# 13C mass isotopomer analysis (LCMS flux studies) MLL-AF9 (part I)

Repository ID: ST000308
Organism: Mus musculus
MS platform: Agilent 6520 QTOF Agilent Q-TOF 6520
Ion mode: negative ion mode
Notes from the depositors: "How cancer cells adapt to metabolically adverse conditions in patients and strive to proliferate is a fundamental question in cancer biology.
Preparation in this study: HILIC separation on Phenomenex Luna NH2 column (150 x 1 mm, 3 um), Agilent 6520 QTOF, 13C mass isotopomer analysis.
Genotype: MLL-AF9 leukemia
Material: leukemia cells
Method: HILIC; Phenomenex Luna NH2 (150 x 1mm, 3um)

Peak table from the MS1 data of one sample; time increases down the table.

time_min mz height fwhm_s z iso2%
23.35 292.889 1.3e3 64 - -
23.40 233.922 2.5e3 65 - -
23.45 275.933 2.1e3 106 - -
23.52 198.952 2.9e3 350 - -
23.53 248.971 2.0e3 69 - -
23.55 440.870 4.6e3 196 - -
23.62 441.870 1.7e3 182 - -
23.63 307.077 1.3e3 59 - -
23.65 283.263 1.3e3 34 - -
23.67 311.909 3.5e3 201 - -
23.67 634.244 3.0e3 164 - -
23.67 981.020 2.2e3 325 - -
23.72 277.929 1.5e3 31 - -
23.72 487.279 1.4e3 91 - -
23.77 134.893 1.4e3 65 - -
23.78 288.909 1.3e3 32 - -
23.83 119.034 2.2e3 71 - -
23.92 313.906 3.5e3 308 - -
23.92 318.886 1.8e3 67 - -
23.92 263.009 1.4e3 8 - -
24.13 157.120 1.4e3 10 - -
24.13 288.909 1.3e3 17 - -
24.20 315.904 1.4e3 207 - -
24.30 275.930 1.3e3 7 - -
24.42 249.035 1.6e3 68 - -
24.48 209.932 1.3e3 41 - -
24.58 335.900 3.2e3 257 - -
24.70 616.233 2.3e3 128 - -
24.72 318.886 1.6e3 40 - -
24.73 174.954 3.0e3 111 - -
24.73 434.892 1.5e3 42 - -
24.75 442.867 1.4e3 146 - -
24.85 249.035 1.4e3 21 - -
24.88 333.913 1.3e3 40 - -
24.93 248.971 1.3e3 49 - -
25.00 196.900 1.6e3 19 - -
25.02 119.034 2.0e3 30 - -
25.03 275.934 1.6e3 17 - -
25.08 233.922 2.7e3 72 - -
25.12 337.896 3.0e3 264 - -
25.17 396.863 2.7e3 258 - -
25.20 275.931 1.3e3 10 - -
25.22 318.885 1.7e3 95 - -
25.27 434.891 1.3e3 90 - -
25.32 503.272 1.5e3 131 - -
25.40 248.970 1.4e3 30 - -
25.62 329.091 1.4e3 125 - -
25.63 249.036 1.4e3 31 - -
25.68 288.908 1.5e3 38 - -
25.70 119.033 1.9e3 52 - -
26.08 338.894 2.5e3 239 - -
26.08 275.933 1.5e3 64 - -
26.17 210.930 4.8e3 340 - -
26.17 173.956 3.7e3 259 - -
26.17 277.930 1.3e3 121 - -
26.20 275.934 1.6e3 31 - -
26.20 379.908 1.5e3 26 - -
26.23 423.092 1.5e3 19 - -
26.23 422.107 1.4e3 34 - -
26.25 156.944 2.0e3 48 - -
26.25 263.004 1.8e3 45 - -
26.27 198.952 2.0e3 16 - -
26.27 288.909 1.6e3 17 - -
26.27 329.092 1.5e3 32 - -
26.27 310.900 1.5e3 31 - -
26.28 234.921 3.2e3 186 - -
26.28 233.923 2.8e3 68 - -
26.32 136.935 5.5e3 258 - -
26.32 286.910 3.5e3 193 - -
26.33 162.837 2.5e3 173 - -
26.35 664.318 5.8e3 11 1 63
26.35 292.890 3.5e3 32 1 -
26.35 345.086 1.4e3 43 - -
26.35 331.099 1.4e3 38 - -
26.35 517.261 1.4e3 6 - -
26.37 174.954 3.5e3 67 - -
26.37 155.945 2.3e3 138 - -
26.38 160.840 2.7e3 124 - -
26.40 119.033 2.0e3 61 - -
26.40 550.203 1.5e3 9 - -
26.42 543.281 1.5e3 19 - -
26.42 696.324 1.5e3 17 - -
26.42 639.280 1.5e3 9 - -
26.42 591.241 1.4e3 9 - -
26.42 683.322 1.3e3 11 - -
26.43 489.268 1.9e3 11 - -
26.43 676.321 1.6e3 5 - -
26.43 720.342 1.4e3 6 - -
26.43 500.259 1.4e3 9 - -
26.45 707.353 3.1e3 26 1 81
26.45 721.343 2.1e3 22 1 -
26.45 621.279 1.9e3 4 - -
26.45 719.345 1.6e3 8 - -
26.45 648.304 1.6e3 24 - -
26.45 519.260 1.6e3 9 - -
26.45 717.340 1.3e3 7 - -
26.47 268.154 3.1e3 6 - -
26.47 680.316 2.9e3 15 - -
26.47 678.311 2.5e3 13 - -
26.47 703.335 2.5e3 10 - -
26.47 738.349 2.0e3 14 - -
26.47 534.216 1.8e3 12 - -
26.47 219.844 1.6e3 35 - -
26.47 696.314 1.6e3 12 - -
26.47 812.397 1.3e3 15 - -
26.48 662.318 2.5e3 14 - -
26.48 737.353 2.2e3 12 - -
26.48 681.332 2.0e3 21 - -
26.48 725.348 2.0e3 20 - -
26.48 345.088 1.9e3 15 - -
26.48 650.295 1.5e3 23 - -
26.48 654.305 1.3e3 15 - -
26.50 682.320 2.2e3 16 - -
26.50 736.355 2.0e3 6 - -
26.50 710.337 1.7e3 13 - -
26.50 329.231 1.7e3 6 - -
26.50 694.329 1.5e3 15 - -
26.50 767.363 1.3e3 10 - -
26.50 751.360 1.3e3 12 - -
26.52 705.345 3.0e3 17 1 -
26.52 695.332 1.7e3 36 - -
26.52 856.407 1.4e3 7 - -
26.52 729.352 1.3e3 25 - -
26.52 548.126 1.3e3 6 - -
26.52 756.362 1.3e3 12 - -
26.52 743.348 1.2e3 21 - -
26.52 728.344 1.2e3 15 - -
26.53 739.358 2.1e3 24 1 80
26.53 692.336 1.7e3 13 - -
26.53 853.420 1.4e3 10 - -
26.53 726.342 1.4e3 16 - -
26.53 795.382 1.3e3 19 - -
26.53 550.124 1.3e3 8 - -
26.53 638.313 1.3e3 8 - -
26.55 293.174 5.5e3 7 1 -
26.55 691.341 2.9e3 20 - -
26.55 677.339 2.0e3 43 - -
26.55 769.366 1.8e3 20 - -
26.55 712.330 1.6e3 21 - -
26.55 783.385 1.4e3 6 - -
26.55 165.041 1.3e3 8 - -
26.57 855.426 2.3e3 23 - -
26.57 677.330 2.0e3 17 - -
26.57 711.339 1.9e3 29 - -
26.57 675.340 1.9e3 31 - -
26.57 713.335 1.8e3 18 1 64
26.57 690.352 1.7e3 10 - -
26.57 119.035 1.6e3 16 - -
26.57 698.336 1.6e3 7 - -
26.57 811.408 1.4e3 10 - -
26.57 771.376 1.3e3 26 - -
26.57 871.425 1.3e3 25 1 -
26.57 841.400 1.3e3 12 - -
26.58 753.374 2.8e3 34 - -
26.58 514.291 1.4e3 9 - -
26.60 679.331 2.1e3 19 - -
26.60 500.268 1.7e3 34 - -
26.60 646.311 1.6e3 25 - -
26.60 947.438 1.6e3 19 1 84
26.62 837.423 3.1e3 22 1 84
26.62 195.809 2.4e3 52 - -
26.62 680.325 2.0e3 12 - -
26.62 693.340 1.9e3 31 - -
26.63 488.269 2.2e3 10 - -
26.63 699.341 2.0e3 16 1 -
26.63 873.417 1.8e3 14 - -
26.63 875.403 1.7e3 30 - -
26.63 692.344 1.6e3 15 - -
26.63 831.371 1.4e3 19 1 -
26.63 710.348 1.3e3 13 - -
26.63 859.407 1.3e3 11 - -
26.65 697.344 2.8e3 45 - -
26.65 755.371 2.3e3 37 - -
26.65 873.406 2.0e3 30 - -
26.65 199.803 1.9e3 33 - -
26.65 976.310 1.4e3 6 - -
26.65 487.647 1.4e3 6 - -
26.65 423.096 1.3e3 11 - -
26.67 661.370 2.9e3 46 - -
26.67 500.654 2.2e3 6 - -
26.67 330.973 1.5e3 6 - -
26.67 930.441 1.5e3 18 - -
26.68 315.252 3.0e3 6 - -
26.68 351.229 2.6e3 4 - -
26.68 931.427 2.0e3 22 1 -
26.68 635.349 1.9e3 30 - -
26.68 502.261 1.7e3 9 - -
26.68 446.231 1.7e3 38 - -
26.68 1002.330 1.6e3 8 - -
26.70 505.270 2.1e3 50 - -
26.70 634.267 1.5e3 8 - -
26.72 273.152 4.3e3 10 - -
26.72 513.664 4.2e3 7 2 -
26.72 1028.342 3.9e3 8 1 -
26.72 529.286 3.5e3 59 - -
26.72 197.807 2.6e3 68 - -
26.72 380.975 2.0e3 6 - -
26.72 930.431 1.6e3 22 - -
26.72 121.035 1.5e3 11 - -
26.72 477.259 1.3e3 55 - -
